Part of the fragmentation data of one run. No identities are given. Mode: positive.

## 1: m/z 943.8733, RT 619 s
Peak m/z     Abundance
-------------------------
910.779      10
89.117       10
88.114       100

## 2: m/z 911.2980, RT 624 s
Peak m/z     Abundance
-------------------------
911.303      20
886.781      100
869.752      13
608.857      4
607.850      5
601.515      14
599.501      21
591.532      5
589.516      48
587.501      18

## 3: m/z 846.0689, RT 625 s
Peak m/z     Abundance
-------------------------
822.748      100
577.515      47
551.499      14
549.485      79
523.468      56

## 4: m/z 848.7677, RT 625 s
Peak m/z     Abundance
-------------------------
848.759      84
846.043      5
831.735      9
822.747      5
603.530      30
577.513      53
577.065      6
575.497      100
551.498      76
549.482      81
547.468      4
313.272      5
263.237      5

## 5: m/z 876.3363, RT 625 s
Peak m/z     Abundance
-------------------------
859.759      12
858.756      8
604.533      8
603.522      54
602.518      100
601.515      48
579.522      39
578.517      85
577.509      90
576.503      95
575.499      53

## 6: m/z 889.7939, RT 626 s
Peak m/z     Abundance
-------------------------
889.789      62
876.785      28
875.780      9
859.757      6
605.534      5
604.531      8
603.521      73
602.517      100
601.513      33
579.521      59
578.517      89
577.508      98
576.502      96
575.499      39
59.063       5

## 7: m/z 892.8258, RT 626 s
Peak m/z     Abundance
-------------------------
892.823      25
889.790      100
876.784      14
875.782      4
603.522      19
602.517      37
601.510      11
592.532      7
591.525      7
590.518      7
589.518      4
579.525      16
578.518      23
577.509      37
576.503      29
575.500      10
88.114       5

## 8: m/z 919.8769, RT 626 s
Peak m/z     Abundance
-------------------------
892.821      5
889.790      9
615.896      55
614.893      100
613.889      40

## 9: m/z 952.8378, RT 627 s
Peak m/z     Abundance
-------------------------
935.788      8
920.353      92
919.844      15
919.348      34
653.536      6
615.895      66
614.892      100
613.888      44

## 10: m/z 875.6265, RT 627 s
Peak m/z     Abundance
-------------------------
872.976      8
858.756      47
853.719      5
840.747      8
604.531      21
603.534      11
602.517      99
601.513      88
578.516      87
577.513      76
576.501      100
575.498      84
263.236      8

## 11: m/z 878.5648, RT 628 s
Peak m/z     Abundance
-------------------------
858.757      5
605.528      6
604.526      20
603.524      11
602.518      100
601.515      46
581.526      5
580.526      9
579.519      12
578.517      97
577.513      54
576.502      94
575.498      48

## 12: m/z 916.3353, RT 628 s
Peak m/z     Abundance
-------------------------
916.333      100
613.889      21
612.882      56
611.876      61
610.871      6

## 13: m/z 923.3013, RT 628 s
Peak m/z     Abundance
-------------------------
923.304      49
916.335      67
613.888      35
612.883      89
611.876      100
610.870      9

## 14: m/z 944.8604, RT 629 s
Peak m/z     Abundance
-------------------------
944.856      100
932.853      8
932.765      3
924.795      19
907.769      3
651.530      2
627.532      2
625.512      4
603.529      6
601.515      1
577.514      4
88.114       23

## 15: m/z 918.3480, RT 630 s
Peak m/z     Abundance
-------------------------
918.345      100
614.896      13
613.888      78
612.884      12
603.529      5
601.514      6

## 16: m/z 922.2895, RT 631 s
Peak m/z     Abundance
-------------------------
922.298      25
918.347      33
614.893      11
613.890      100
612.882      10

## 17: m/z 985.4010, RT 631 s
Peak m/z     Abundance
-------------------------
985.402      17
970.874      100
922.295      10
102.129      6

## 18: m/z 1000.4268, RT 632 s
Peak m/z     Abundance
-------------------------
1000.427     24
985.891      30
985.407      27
970.874      100
922.295      9
102.129      5

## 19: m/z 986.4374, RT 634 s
Peak m/z     Abundance
-------------------------
941.819      100
905.748      92
102.129      5
88.113       5

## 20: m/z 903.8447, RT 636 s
Peak m/z     Abundance
-------------------------
888.796      12
886.787      7
630.550      4
606.548      8
605.544      5
604.535      100
603.531      53
602.518      8
601.515      8
591.532      4
589.516      5

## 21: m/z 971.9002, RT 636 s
Peak m/z     Abundance
-------------------------
926.812      100
909.785      15
653.546      11
629.546      11
627.531      34
625.516      10
605.546      21
603.530      25
601.514      5
577.516      11

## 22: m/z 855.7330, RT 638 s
Peak m/z     Abundance
-------------------------
855.734      95
853.789      82
850.782      21
580.527      23
579.521      32
578.518      14
577.515      100
554.510      11
553.506      17
552.502      12
551.500      54

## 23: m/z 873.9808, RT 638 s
Peak m/z     Abundance
-------------------------
855.734      100
853.788      30
850.782      8
580.525      11
579.522      13
578.520      6
577.514      48
554.506      5
553.506      7
552.501      4
551.497      26

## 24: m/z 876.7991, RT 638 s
Peak m/z     Abundance
-------------------------
876.790      66
873.988      9
859.769      23
605.533      11
605.328      4
605.136      8
604.562      5
603.528      91
601.605      4
579.526      20
579.270      10
579.082      10
578.528      15
577.513      100
575.498      33
339.289      4
265.252      9

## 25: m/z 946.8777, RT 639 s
Peak m/z     Abundance
-------------------------
946.872      100
943.847      1
920.855      5
603.530      7
577.515      10
88.114       16

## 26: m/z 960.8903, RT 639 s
Peak m/z     Abundance
-------------------------
960.888      100
952.824      73
946.870      16
935.795      8
653.542      11
651.530      4
631.561      4
605.545      3
603.530      5
102.129      38

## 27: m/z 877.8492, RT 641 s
Peak m/z     Abundance
-------------------------
874.989      5
860.774      12
604.534      100
603.531      67
580.534      18
579.531      12
578.518      100
577.515      90
576.505      22
575.501      11

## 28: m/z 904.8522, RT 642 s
Peak m/z     Abundance
-------------------------
887.793      12
881.752      15
631.557      9
630.551      5
607.556      27
606.552      22
605.540      100
604.536      83
603.528      51
602.521      25
601.517      7

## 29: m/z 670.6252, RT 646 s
Peak m/z     Abundance
-------------------------
670.627      58
373.364      27
372.360      79
371.357      100
370.354      55
369.350      15

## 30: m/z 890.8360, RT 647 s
Peak m/z     Abundance
-------------------------
617.548      16
603.533      50
593.547      6
591.533      100
589.516      9
577.516      14

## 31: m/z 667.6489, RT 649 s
Peak m/z     Abundance
-------------------------
370.354      100
369.351      94
161.133      4

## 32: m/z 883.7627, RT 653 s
Peak m/z     Abundance
-------------------------
883.768      100
878.813      51
605.548      54
579.532      47
577.516      49

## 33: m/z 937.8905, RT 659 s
Peak m/z     Abundance
-------------------------
937.894      100
934.875      1
871.769      9
89.116       1
88.113       12

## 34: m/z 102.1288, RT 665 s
Peak m/z     Abundance
-------------------------
102.128      100
60.083       32
60.047       37
58.069       3

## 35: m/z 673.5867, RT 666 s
Peak m/z     Abundance
-------------------------
673.585      39
445.366      7
429.371      100
413.261      5
165.090      11

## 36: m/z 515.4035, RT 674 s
Peak m/z     Abundance
-------------------------
492.430      4
492.404      61
478.387      100
475.293      8
431.362      61
415.353      14
205.127      6
191.106      6
177.088      4
167.068      6
165.085      6
151.077      11
143.015      4

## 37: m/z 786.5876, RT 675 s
Peak m/z     Abundance
-------------------------
786.597      100
690.618      6
656.631      2
515.408      4
492.403      4
478.388      8
369.350      42
184.073      30

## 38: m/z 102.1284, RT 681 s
Peak m/z     Abundance
-------------------------
102.129      100
60.083       35
60.047       37
58.067       4

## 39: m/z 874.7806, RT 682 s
Peak m/z     Abundance
-------------------------
874.778      86
675.597      62
601.516      24
577.509      14
575.498      21
430.374      100

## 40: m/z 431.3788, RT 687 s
Peak m/z     Abundance
-------------------------
431.375      17
429.372      100
165.090      21
163.111      4

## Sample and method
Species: Homo sapiens
Material: plasma
Project: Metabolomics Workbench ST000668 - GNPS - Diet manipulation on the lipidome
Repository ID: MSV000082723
